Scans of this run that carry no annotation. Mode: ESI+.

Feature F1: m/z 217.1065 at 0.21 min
ProductMz | Intensity [%]
84.9606 | 8
105.0368 | 6
108.9631 | 30
126.9736 | 17
138.9765 | 10
144.9850 | 10
153.0099 | 51
154.0128 | 7
154.9685 | 15
160.9924 | 9
162.9940 | 100
163.9946 | 14
172.9773 | 15
173.9823 | 7
176.9787 | 7
177.0081 | 6
181.0025 | 30
182.9598 | 22
190.9887 | 98
197.0152 | 9
200.9749 | 13
215.0271 | 6

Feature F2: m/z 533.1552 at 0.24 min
ProductMz | Intensity [%]
182.0339 | 13
191.0388 | 36
200.0428 | 25
242.0536 | 5
251.0573 | 3
254.0596 | 3
261.0270 | 12
263.0617 | 31
272.0645 | 47
273.0656 | 8
279.0409 | 15
281.0699 | 37
321.0457 | 14
323.0829 | 4
332.0861 | 8
344.0837 | 5
353.0893 | 40
354.0938 | 5
362.0967 | 100
363.0595 | 3
363.1000 | 7
381.0703 | 4

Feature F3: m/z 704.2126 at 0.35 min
ProductMz | Intensity [%]
145.0499 | 5
163.0603 | 13
272.0659 | 4
281.0697 | 3
325.1128 | 5
353.0923 | 7
362.0975 | 42
363.0976 | 3
365.1057 | 100
366.1089 | 7

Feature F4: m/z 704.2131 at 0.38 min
ProductMz | Intensity [%]
145.0498 | 4
163.0605 | 14
272.0658 | 4
281.0717 | 3
325.1136 | 5
353.0912 | 7
362.0972 | 41
363.1003 | 4
365.1056 | 100
366.1096 | 7

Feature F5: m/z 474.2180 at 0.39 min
ProductMz | Intensity [%]
85.0301 | 7
86.0975 | 16
91.0399 | 3
97.0298 | 2
116.0347 | 4
127.0392 | 4
132.0723 | 4
132.1015 | 100
133.0528 | 3
133.1058 | 11
134.0432 | 3
134.0653 | 3
145.0488 | 6
163.0614 | 16
182.0380 | 2
209.0764 | 2
221.0193 | 2
273.1117 | 2

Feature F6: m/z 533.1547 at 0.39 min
ProductMz | Intensity [%]
127.0409 | 3
182.0337 | 13
191.0388 | 32
200.0440 | 21
242.0522 | 3
261.0269 | 7
263.0602 | 18
272.0655 | 36
273.0681 | 4
279.0400 | 10
281.0699 | 17
321.0481 | 14
323.0810 | 5
332.0882 | 4
344.0864 | 12
353.0902 | 28
354.0929 | 4
362.0960 | 100
363.0623 | 3
363.0993 | 7
364.0943 | 3
381.0689 | 2

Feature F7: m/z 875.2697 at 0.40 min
ProductMz | Intensity [%]
353.0912 | 3
362.0970 | 100
363.0985 | 8
533.1528 | 11
533.6537 | 5

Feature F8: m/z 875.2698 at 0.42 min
ProductMz | Intensity [%]
353.0926 | 4
362.0969 | 100
363.0988 | 8
533.1545 | 13
533.6561 | 4

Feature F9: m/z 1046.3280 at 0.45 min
ProductMz | Intensity [%]
163.0577 | 3
325.1135 | 4
362.0970 | 100
363.0992 | 9
365.1047 | 11
533.1547 | 40
533.6550 | 15
534.1576 | 7

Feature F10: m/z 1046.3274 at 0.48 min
ProductMz | Intensity [%]
163.0598 | 6
325.1111 | 6
362.0970 | 100
363.0989 | 8
365.1066 | 11
533.1560 | 40
533.6562 | 15
534.1552 | 6

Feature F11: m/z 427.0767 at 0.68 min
ProductMz | Intensity [%]
143.0068 | 8
158.9999 | 6
172.0142 | 5
177.0062 | 18
185.0092 | 9
189.0083 | 17
194.9980 | 11
195.9435 | 5
201.0090 | 5
203.0265 | 10
205.0069 | 7
210.0125 | 7
219.0184 | 10
220.0289 | 5
225.0477 | 6
237.0282 | 19
261.0279 | 41
263.0556 | 9
268.9927 | 5
279.0390 | 100
297.0567 | 11
365.1044 | 5

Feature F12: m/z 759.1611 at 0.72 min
ProductMz | Intensity [%]
256.9808 | 7
261.0263 | 23
263.0320 | 9
279.0385 | 38
321.0526 | 86
322.0650 | 8
327.0013 | 7
366.0932 | 9
398.9464 | 7
417.0468 | 38
418.0489 | 7
419.0408 | 9
435.0629 | 48
436.0632 | 17
441.1026 | 7
476.0267 | 9
483.1006 | 100
484.0934 | 7
494.1023 | 7
519.0698 | 7
603.1474 | 29
605.1386 | 11

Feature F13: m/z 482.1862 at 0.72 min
ProductMz | Intensity [%]
102.9237 | 5
137.0603 | 6
140.0684 | 100
146.0008 | 6
156.9822 | 5
189.0124 | 8
191.0394 | 11
200.0117 | 7
207.0236 | 6
211.0102 | 7
213.0114 | 6
236.9874 | 5
251.0055 | 5
258.1026 | 5
261.0268 | 10
277.0058 | 6
321.0482 | 5
351.9764 | 7
353.0866 | 7
365.1025 | 5

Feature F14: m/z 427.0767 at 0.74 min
ProductMz | Intensity [%]
84.0469 | 8
170.0286 | 9
170.9958 | 10
177.0072 | 12
185.0108 | 9
189.0063 | 23
191.0416 | 13
195.0150 | 8
201.0077 | 17
208.0210 | 8
219.0191 | 14
223.9772 | 8
237.0222 | 14
261.0291 | 59
272.0665 | 18
279.0405 | 100
281.0715 | 9
297.0488 | 20
321.0417 | 10
362.0912 | 10
365.1059 | 11
371.0905 | 8

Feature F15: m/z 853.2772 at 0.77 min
ProductMz | Intensity [%]
126.0512 | 4
163.0607 | 9
168.0659 | 5
204.0857 | 11
325.1158 | 3
362.0938 | 6
365.1010 | 6
365.1331 | 3
366.1126 | 8
366.1458 | 4
405.9952 | 5
417.0776 | 4
435.1156 | 3
443.0146 | 4
508.1706 | 4
511.1636 | 100
512.1870 | 16
528.1896 | 3
538.1107 | 4
639.5271 | 4
641.1119 | 3
672.5565 | 3

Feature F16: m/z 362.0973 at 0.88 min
ProductMz | Intensity [%]
85.0300 | 30
98.0342 | 21
127.0369 | 50
137.0179 | 18
145.0503 | 22
159.0060 | 18
161.0159 | 25
170.0284 | 20
170.9949 | 19
177.0048 | 34
182.0354 | 56
191.0392 | 100
191.0929 | 20
200.0417 | 39
231.0188 | 23
237.0248 | 19
249.0249 | 17
261.0280 | 63
279.0374 | 76
305.0825 | 34
344.0964 | 26
347.1004 | 25

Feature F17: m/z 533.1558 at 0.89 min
ProductMz | Intensity [%]
182.0300 | 10
182.1065 | 6
189.0023 | 6
191.0389 | 17
200.0439 | 30
254.0547 | 7
261.0301 | 12
263.0574 | 18
269.0187 | 7
272.0653 | 51
273.0647 | 7
279.0399 | 12
281.0674 | 25
320.9661 | 8
321.0492 | 22
332.0802 | 9
344.0867 | 13
353.0903 | 16
362.0935 | 100
364.0870 | 16
366.1147 | 9
381.0672 | 6

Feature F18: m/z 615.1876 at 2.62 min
ProductMz | Intensity [%]
108.0436 | 2
301.0714 | 10
302.0751 | 5
323.0599 | 4
337.1048 | 100
338.1090 | 21
339.1049 | 3
384.4207 | 3
388.9803 | 2
398.4671 | 2
442.0143 | 2
446.8187 | 2
475.0753 | 2
504.0356 | 2
530.9691 | 2

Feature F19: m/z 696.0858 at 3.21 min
ProductMz | Intensity [%]
129.1024 | 20
130.0869 | 18
147.1102 | 18
157.0586 | 17
173.1300 | 17
199.0749 | 22
201.1242 | 24
217.0849 | 18
231.0979 | 26
310.1773 | 64
312.1580 | 18
337.1120 | 17
346.1187 | 17
349.6732 | 21
472.2899 | 18
500.2825 | 39
540.2662 | 52
601.3389 | 18
629.3245 | 100
630.3352 | 27
653.3542 | 18
688.3646 | 33

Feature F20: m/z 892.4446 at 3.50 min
ProductMz | Intensity [%]
175.1196 | 6
213.1479 | 7
236.1043 | 6
255.1473 | 18
260.1503 | 6
272.1726 | 100
273.1703 | 13
327.1836 | 5
412.1761 | 5
524.2833 | 6
535.2123 | 7
540.3275 | 5
549.3096 | 7
603.2836 | 7
622.0367 | 13
622.3225 | 6
644.6725 | 7
648.9466 | 7
658.9747 | 7
696.6792 | 6
767.0764 | 7
785.7226 | 7

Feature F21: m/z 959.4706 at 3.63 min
ProductMz | Intensity [%]
102.0593 | 3
171.0748 | 2
183.1482 | 24
184.1559 | 3
187.1483 | 2
189.1240 | 7
211.1456 | 14
286.1757 | 100
287.1793 | 23
385.2422 | 8
386.2470 | 4
463.2575 | 2
729.3480 | 3
826.3653 | 2
830.6351 | 3
858.3981 | 8
858.8959 | 5
859.1608 | 7
859.4131 | 7
887.6717 | 3
887.9303 | 3
888.4312 | 3

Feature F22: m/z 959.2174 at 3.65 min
ProductMz | Intensity [%]
143.1409 | 3
156.0675 | 4
169.1368 | 3
183.1502 | 16
189.0866 | 6
189.1242 | 11
211.1440 | 26
212.1647 | 3
286.1768 | 100
287.1773 | 8
385.2468 | 8
387.1804 | 4
468.5257 | 3
709.3622 | 4
788.1136 | 4
830.3884 | 7
858.8932 | 3
859.8991 | 5
888.4203 | 8
888.6755 | 4
912.7470 | 5
956.1913 | 3

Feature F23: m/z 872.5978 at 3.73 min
ProductMz | Intensity [%]
86.0957 | 6
129.1004 | 10
130.1095 | 5
157.0628 | 6
157.1334 | 44
183.1477 | 29
185.1260 | 16
189.1266 | 10
190.1277 | 7
211.1445 | 32
227.0783 | 5
241.1261 | 8
244.0945 | 16
286.1761 | 100
287.1794 | 26
315.1235 | 5
428.2160 | 11
521.7993 | 6
683.3741 | 5
714.3944 | 6
792.9185 | 6
815.4332 | 6

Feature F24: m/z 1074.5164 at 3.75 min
ProductMz | Intensity [%]
138.0607 | 9
170.1502 | 7
183.1487 | 25
189.1275 | 8
211.1472 | 22
274.0967 | 8
286.1753 | 100
287.1855 | 22
385.2475 | 10
443.0371 | 7
495.7670 | 6
644.7969 | 6
701.7709 | 7
721.7814 | 6
770.8178 | 6
785.5133 | 8
839.7115 | 7
898.4670 | 6
940.7604 | 12
979.1396 | 19
979.4730 | 10
979.7969 | 7

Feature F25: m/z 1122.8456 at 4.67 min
ProductMz | Intensity [%]
169.0966 | 30
183.1471 | 47
211.1454 | 64
217.1319 | 28
226.1189 | 100
245.1296 | 33
261.1220 | 26
268.1642 | 41
318.1437 | 35
340.1624 | 65
367.2325 | 44
410.2411 | 49
437.2183 | 25
453.2397 | 41
465.2132 | 36
473.2360 | 40
480.3173 | 28
550.3111 | 26
566.3254 | 27
925.4932 | 37
1037.5409 | 29
1038.5493 | 26

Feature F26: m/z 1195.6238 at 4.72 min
ProductMz | Intensity [%]
169.1328 | 56
183.1515 | 77
211.1449 | 69
226.1179 | 100
268.1664 | 51
282.1829 | 34
318.1434 | 39
340.1611 | 46
367.2320 | 42
410.2395 | 73
436.2444 | 34
453.2434 | 41
473.2408 | 61
566.3247 | 38
578.2948 | 29
889.5403 | 36
1037.5493 | 31
1038.0435 | 54
1135.6002 | 44
1136.0973 | 58
1136.6056 | 65
1143.6539 | 35

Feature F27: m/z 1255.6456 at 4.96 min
ProductMz | Intensity [%]
169.1313 | 29
183.1511 | 74
198.1228 | 31
211.1436 | 33
226.1180 | 100
227.1201 | 35
245.1271 | 24
268.1641 | 32
282.1815 | 21
323.1712 | 24
324.2238 | 19
327.1688 | 23
408.2597 | 40
410.2364 | 54
473.2397 | 26
480.3187 | 21
511.2869 | 19
598.3077 | 25
688.3637 | 22
697.3616 | 27
960.5256 | 22
1060.6177 | 19

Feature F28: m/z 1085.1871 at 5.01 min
ProductMz | Intensity [%]
110.0699 | 16
136.0746 | 14
183.1496 | 43
198.1262 | 25
211.1456 | 53
217.1328 | 20
226.1189 | 100
227.1198 | 16
245.1308 | 16
268.1671 | 24
323.1687 | 27
327.1631 | 18
339.2029 | 15
340.1682 | 19
410.2429 | 19
425.2477 | 15
436.2535 | 38
452.2843 | 18
453.2496 | 20
473.2393 | 16
1059.6229 | 15
1060.6243 | 14

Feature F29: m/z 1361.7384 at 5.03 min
ProductMz | Intensity [%]
169.0968 | 25
183.1501 | 46
211.1457 | 57
212.1481 | 16
226.1183 | 100
268.1630 | 29
282.1840 | 20
323.1702 | 27
327.1664 | 16
340.1615 | 23
340.1888 | 16
367.2320 | 31
410.2416 | 27
436.2582 | 35
437.2624 | 16
453.2405 | 25
473.2422 | 20
480.3188 | 25
572.3323 | 18
578.3053 | 18
624.3643 | 26
1143.6277 | 21

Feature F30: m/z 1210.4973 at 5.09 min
ProductMz | Intensity [%]
101.0711 | 13
110.0752 | 15
155.1219 | 15
183.1509 | 56
211.1442 | 32
226.1208 | 100
226.1552 | 21
227.1211 | 19
233.1317 | 13
240.1055 | 14
268.1615 | 17
280.1637 | 16
323.1716 | 21
327.1638 | 30
344.2026 | 18
367.2300 | 14
436.2557 | 39
453.2428 | 17
480.3152 | 14
511.2895 | 18
578.2979 | 13
1143.6497 | 15

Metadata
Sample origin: Homo sapiens
Instrument: maXis
Extract: methanol-water (4:1)
Clinical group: healthy
Method: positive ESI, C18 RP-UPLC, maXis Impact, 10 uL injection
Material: breast milk
Repository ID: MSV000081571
